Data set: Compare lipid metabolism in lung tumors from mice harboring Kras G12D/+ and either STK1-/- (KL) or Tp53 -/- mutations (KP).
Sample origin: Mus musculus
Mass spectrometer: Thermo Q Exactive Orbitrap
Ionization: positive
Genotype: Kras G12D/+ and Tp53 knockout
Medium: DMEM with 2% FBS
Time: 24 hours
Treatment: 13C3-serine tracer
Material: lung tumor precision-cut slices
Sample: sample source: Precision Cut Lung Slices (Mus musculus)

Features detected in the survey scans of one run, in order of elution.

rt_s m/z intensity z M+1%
676 871.757 1.9e6 - -
676 810.609 1.9e6 - -
676 1480.066 1.6e6 1 51
676 922.776 1.2e6 - -
676 645.545 1.0e6 1 62
676 686.511 8.9e5 - -
677 513.537 1.1e6 - -
677 932.864 6.4e5 - -
677 675.589 6.0e6 1 42
677 1652.096 1.0e6 - -
677 882.570 1.0e6 - -
677 953.836 7.0e5 - -
677 687.516 6.6e5 - -
678 809.605 3.8e6 - -
678 805.575 2.4e6 - -
678 1479.062 2.0e6 - -
678 1663.107 1.4e6 1 68
678 718.582 1.2e6 - -
678 822.563 1.0e6 - -
678 531.547 9.0e5 - -
678 1527.070 7.6e5 - -
678 518.368 7.4e5 - -
678 686.556 7.2e5 - -
678 909.545 4.6e6 1 57
678 1723.100 2.0e6 1 108
679 828.553 7.2e6 1 55
679 823.548 4.9e6 1 58
679 512.197 3.1e6 1 20
679 1699.100 3.0e6 1 101
679 832.570 2.8e6 1 50
679 565.518 2.6e6 1 31
679 649.401 1.8e6 1 55
679 798.565 1.3e6 1 71
679 814.980 1.2e6 - -
679 872.760 8.6e5 - -
679 1482.055 7.3e5 1 70
679 766.539 4.1e6 1 35
679 1675.100 2.0e6 1 114
679 844.614 1.6e6 1 72
679 1261.815 1.6e6 1 63
679 735.572 1.4e6 - -
679 887.005 1.4e6 1 71
679 538.519 6.7e5 - -
679 1555.086 6.6e5 - -
680 742.537 3.5e6 1 50
680 873.621 1.6e6 1 72
680 1553.079 1.3e6 - -
680 760.201 1.2e6 - -
680 714.506 1.0e6 - -
680 686.476 9.3e5 1 58
680 933.848 8.7e5 - -
680 800.520 7.6e5 - -
680 860.314 6.5e5 - -
680 856.594 1.9e6 1 51
680 727.575 1.8e6 - -
680 1026.694 1.5e6 1 73
680 1651.092 1.4e6 - -
680 1773.002 1.3e6 1 87
680 1678.110 1.2e6 1 97
680 858.524 1.0e6 - -
680 800.581 8.1e5 - -
680 762.200 7.9e5 - -
681 1458.053 1.3e6 1 111
681 1617.096 1.1e6 1 74
681 722.648 6.2e5 - -
681 636.496 2.4e6 1 33
681 1529.079 2.3e6 1 104
681 1587.083 1.9e6 1 104
681 814.478 1.4e6 - -
681 1601.082 1.1e6 1 65
681 970.719 1.0e6 1 64
681 1611.084 9.4e5 1 141
681 1542.074 9.3e5 1 103
681 1061.808 9.0e5 - -
681 1626.946 8.5e5 - -
681 1447.057 8.5e5 - -
681 520.509 7.6e5 - -
681 715.528 7.4e5 - -
681 553.390 7.2e5 - -
681 1648.079 6.8e5 - -
682 1508.068 1.7e6 1 95
682 1422.054 1.7e6 1 107
682 1554.081 1.0e6 - -
682 786.507 9.0e5 - -
682 821.531 7.1e5 - -
682 1484.069 6.9e6 1 86
682 1505.079 4.1e6 1 86
682 1434.052 2.9e6 1 82
682 797.530 1.9e6 - -
682 1624.079 1.6e6 1 90
682 776.520 1.2e6 - -
682 1563.085 6.7e5 1 105
683 736.490 4.6e6 1 50
683 796.549 1.8e6 1 49
683 813.575 1.8e6 - -
683 835.530 1.2e6 - -
683 694.480 1.2e6 - -
683 1600.079 1.0e6 - -
683 1446.054 8.2e5 - -
683 1614.094 7.9e5 - -
683 935.561 7.7e5 - -
683 838.595 7.6e5 - -
683 1627.949 7.2e5 - -
683 908.790 7.1e5 - -
683 923.637 1.2e6 - -
683 813.975 1.2e6 - -
683 810.563 1.1e6 - -
683 930.839 8.3e5 - -
684 752.519 6.5e6 1 42
684 931.842 1.8e6 - -
684 818.562 7.1e5 - -
684 715.575 3.4e6 1 40
684 736.585 1.7e6 1 38
684 563.539 1.0e6 - -
684 758.568 7.8e5 - -
684 897.019 7.0e5 - -
684 547.472 7.0e5 - -
684 783.574 6.7e5 - -
685 834.526 1.9e6 - -
685 698.557 8.4e5 - -
686 591.534 5.6e6 1 49
686 814.593 2.2e6 1 45
686 914.611 9.2e5 1 59
686 851.563 7.9e5 - -
686 595.559 7.9e5 - -
686 824.578 7.8e5 - -
686 786.563 6.9e5 1 65
686 785.606 5.4e6 1 39
686 734.568 3.0e6 - -
686 745.585 2.4e6 - -
686 772.547 1.5e6 1 38
686 831.776 1.2e6 - -
686 897.520 1.2e6 - -
686 738.542 1.1e6 1 42
686 763.548 1.0e6 - -
686 811.529 9.6e5 - -
686 833.782 8.8e5 1 68
686 540.535 8.7e5 - -
686 1776.136 6.7e5 - -
686 517.446 6.6e5 - -
687 768.579 2.8e6 - -
687 829.768 1.2e6 - -
687 766.595 6.6e5 - -
687 784.585 3.6e6 1 46
687 1534.084 2.2e6 1 85
687 929.835 1.6e6 - -
687 547.402 1.5e6 1 29
687 850.559 1.0e6 - -
687 1704.126 9.0e5 1 59
687 1778.148 8.3e5 1 117
687 777.563 7.6e5 - -
687 860.806 7.1e5 - -
688 781.574 3.5e6 1 38
688 516.425 2.4e6 1 40
688 901.786 1.9e6 1 28
688 842.590 1.7e6 1 77
688 760.584 1.7e6 1 42
688 1255.788 1.7e6 1 76
688 827.762 1.1e6 - -
688 1619.109 1.0e6 1 88
688 746.588 9.6e5 - -
688 832.779 9.4e5 - -
688 826.536 9.0e5 - -
688 534.488 8.9e5 - -
688 861.764 7.9e5 - -
688 825.563 7.9e5 - -
688 1262.819 7.8e5 1 56
688 724.528 7.0e5 - -
688 827.562 6.7e5 - -
688 696.496 6.6e5 - -
688 830.772 8.2e5 - -
689 746.533 6.7e6 1 39
689 646.581 4.5e6 1 43
689 1510.084 3.7e6 1 102
689 666.507 2.2e6 1 57
689 835.621 2.1e6 1 47
689 722.563 1.9e6 - -
689 1448.069 1.9e6 1 93
689 818.592 1.7e6 1 55
689 617.550 1.0e6 - -
689 1210.812 8.9e5 - -
689 1645.124 6.5e5 1 51
689 1562.107 2.3e6 1 28
689 777.547 2.3e6 - -
689 897.584 2.3e6 1 55
689 802.534 2.1e6 1 45
689 858.753 1.4e6 - -
689 540.498 1.3e6 1 52
689 691.574 1.2e6 1 53
689 589.555 1.1e6 1 51
689 828.764 1.1e6 - -
689 1522.084 7.8e5 1 62
690 841.568 6.0e6 1 46
690 688.528 4.4e6 1 35
690 1560.099 4.0e6 - -
690 637.555 2.5e6 1 40
690 1479.114 1.9e6 1 68
690 1499.087 1.7e6 - -
690 894.601 1.6e6 1 42
690 826.559 1.3e6 - -
690 849.585 1.2e6 1 48
690 642.553 1.1e6 - -
690 1584.098 1.0e6 1 83
690 1503.115 9.8e5 1 55
690 1453.101 8.8e5 - -
690 918.606 8.2e5 1 87
690 1474.083 3.9e6 - -
690 1476.091 1.7e6 1 38
690 641.550 1.4e6 - -
690 948.329 1.1e6 - -
690 1540.112 9.0e5 - -
690 618.552 6.5e5 - -
690 901.579 6.4e5 - -
690 1635.117 6.3e5 - -
691 1421.105 5.0e6 1 114
691 682.526 1.7e6 - -
691 864.639 1.5e6 1 56
691 1542.125 1.0e6 - -
691 766.522 7.4e5 - -
691 636.496 5.6e6 1 37
691 1426.136 2.4e6 1 85
691 1507.121 2.0e6 1 85
691 749.552 1.2e6 - -
691 1339.064 1.2e6 1 61
691 1582.138 7.8e5 - -
692 873.584 3.1e6 1 56
692 1441.073 1.8e6 1 131
692 741.530 1.6e6 - -
692 1592.145 1.4e6 1 70
692 685.567 1.3e6 - -
692 1517.119 1.1e6 - -
692 1457.105 9.4e5 - -
692 681.523 5.3e6 - -
692 613.555 2.9e6 1 52
692 1557.135 2.7e6 1 110
692 776.580 2.4e6 1 56
692 1418.079 1.5e6 - -
692 1511.136 1.3e6 1 53
692 1611.118 1.3e6 - -
692 801.562 1.0e6 - -
692 1394.114 7.2e5 - -
693 690.544 6.0e6 1 40
693 748.549 2.6e6 - -
693 712.526 2.4e6 1 61
693 712.723 1.1e6 - -
693 683.528 9.7e5 - -
693 694.602 9.7e5 - -
693 836.522 9.1e5 - -
693 661.527 7.4e6 1 37
693 1533.136 2.4e6 1 78
693 793.556 2.3e6 - -
693 751.548 1.6e6 - -
693 1265.843 1.1e6 - -
693 870.599 9.7e5 - -
693 538.519 8.9e5 - -
694 1561.102 3.5e6 - -
694 520.508 2.4e6 - -
694 768.574 2.4e6 1 72
694 1396.072 1.2e6 1 65
694 961.539 1.2e6 2 80
694 1518.122 6.5e5 - -
694 1424.068 2.6e6 1 115
694 762.542 8.8e5 - -
695 682.561 7.1e6 1 50
695 882.606 4.9e6 1 49
695 1420.036 1.2e6 1 132
695 865.579 5.3e6 1 60
695 812.521 3.0e6 - -
695 719.581 1.6e6 1 54
695 521.511 1.6e6 - -
695 715.743 1.3e6 - -
695 713.560 1.1e6 - -
695 1367.057 1.1e6 1 74
695 718.577 1.0e6 - -
695 723.592 8.2e5 - -
696 1436.068 5.5e6 1 83
696 1434.051 1.7e6 1 85
696 1571.110 1.7e6 1 107
696 1520.086 1.6e6 1 116
696 810.600 1.3e6 - -
696 1457.076 1.3e6 1 75
696 1594.098 1.2e6 - -
696 1519.077 1.0e6 - -
697 765.585 8.1e5 - -
697 731.621 7.1e5 - -
697 1474.084 2.7e6 1 110
697 1621.124 2.1e6 - -
697 717.573 1.4e6 - -
697 729.614 9.8e5 - -
697 1545.087 9.3e5 - -
697 1623.132 8.0e5 - -
698 1444.035 3.1e6 1 83
698 739.545 1.8e6 - -
698 1494.052 1.8e6 1 79
698 670.480 1.5e6 - -
698 714.563 1.2e6 - -
698 1518.073 9.9e5 - -
698 1447.050 9.6e5 - -
698 716.570 8.9e5 - -
698 711.120 6.9e5 - -
698 915.595 6.2e6 1 48
698 1483.093 3.8e6 1 65
698 813.525 2.0e6 - -
698 1263.830 2.0e6 - -
698 744.494 1.5e6 - -
698 1776.022 1.2e6 - -
699 1450.083 6.0e6 1 88
699 720.495 4.2e6 1 48
699 512.197 3.7e6 1 17
699 676.527 1.5e6 - -
699 1370.021 1.4e6 - -
699 864.572 8.5e5 - -
699 777.563 5.1e6 1 46
699 817.569 4.0e6 - -
699 738.541 3.5e6 - -
699 704.523 2.4e6 - -
699 796.596 1.2e6 - -
699 860.313 1.1e6 - -
699 829.767 1.0e6 - -
699 536.165 9.7e5 - -
699 608.560 8.8e5 - -
700 765.562 2.5e6 - -
700 766.594 2.3e6 1 32
700 641.303 2.3e6 - -
700 880.585 2.0e6 1 73
700 888.013 1.8e6 2 119
700 1446.046 1.4e6 - -
700 1775.019 1.2e6 - -
700 1628.961 1.2e6 1 132
700 931.842 1.1e6 - -
700 1402.027 1.1e6 1 109
700 693.525 8.7e5 - -
700 828.765 8.1e5 - -
700 1587.120 6.6e5 - -
700 657.234 4.3e6 1 29
700 834.584 3.7e6 1 48
700 895.757 3.2e6 - -
700 1565.133 2.4e6 - -
700 814.983 2.1e6 2 50
700 973.738 1.7e6 - -
700 726.506 1.4e6 1 60
700 1596.115 9.2e5 - -
701 736.584 6.8e6 1 39
701 795.593 4.4e6 - -
701 1580.111 3.1e6 1 101
701 818.570 2.9e6 1 39
701 678.543 2.5e6 1 47
701 972.733 1.7e6 - -
701 702.506 1.6e6 - -
701 831.775 1.5e6 - -
701 531.462 7.2e5 - -
701 714.541 3.9e6 1 55
701 815.561 3.6e6 - -
701 825.755 3.3e6 1 32
701 839.561 2.7e6 - -
701 1447.093 1.5e6 - -
701 802.594 1.1e6 - -
701 833.781 9.8e5 - -
701 830.772 7.6e5 - -
702 543.547 7.3e6 1 38
702 1435.121 4.7e6 1 87
702 891.594 2.8e6 1 50
702 1476.098 2.3e6 1 115
702 1470.051 1.8e6 1 85
702 1563.117 1.4e6 - -
702 1509.107 1.3e6 1 88
702 705.525 1.2e6 - -
702 788.559 1.1e6 - -
702 929.835 9.2e5 - -
702 1422.089 8.3e5 - -
702 1597.122 6.8e5 - -
702 536.503 6.0e6 1 37
702 1472.065 3.0e6 - -
702 1546.098 1.3e6 - -
702 1472.104 1.1e6 - -
702 524.530 1.1e6 - -
703 716.558 4.9e6 1 60
703 672.495 2.6e6 1 36
703 908.621 2.5e6 1 57
703 1428.042 1.9e6 1 108
703 1544.085 9.5e5 - -
703 762.527 1.0e6 - -
703 1449.108 9.4e5 - -
703 1396.034 9.1e5 - -
703 599.503 7.9e5 - -
704 1473.069 2.6e6 - -
704 699.514 2.0e6 - -
704 1527.119 1.5e6 - -
704 771.513 1.0e6 - -
704 1461.136 1.0e6 - -
705 856.584 3.4e6 - -
705 1448.102 1.4e6 - -
705 1430.055 1.3e6 1 113
706 698.512 4.0e6 - -
706 770.509 2.5e6 - -
706 746.511 1.7e6 - -
706 737.389 1.0e6 - -
707 898.768 3.6e6 - -
707 702.587 2.5e6 - -
707 857.588 2.3e6 1 57
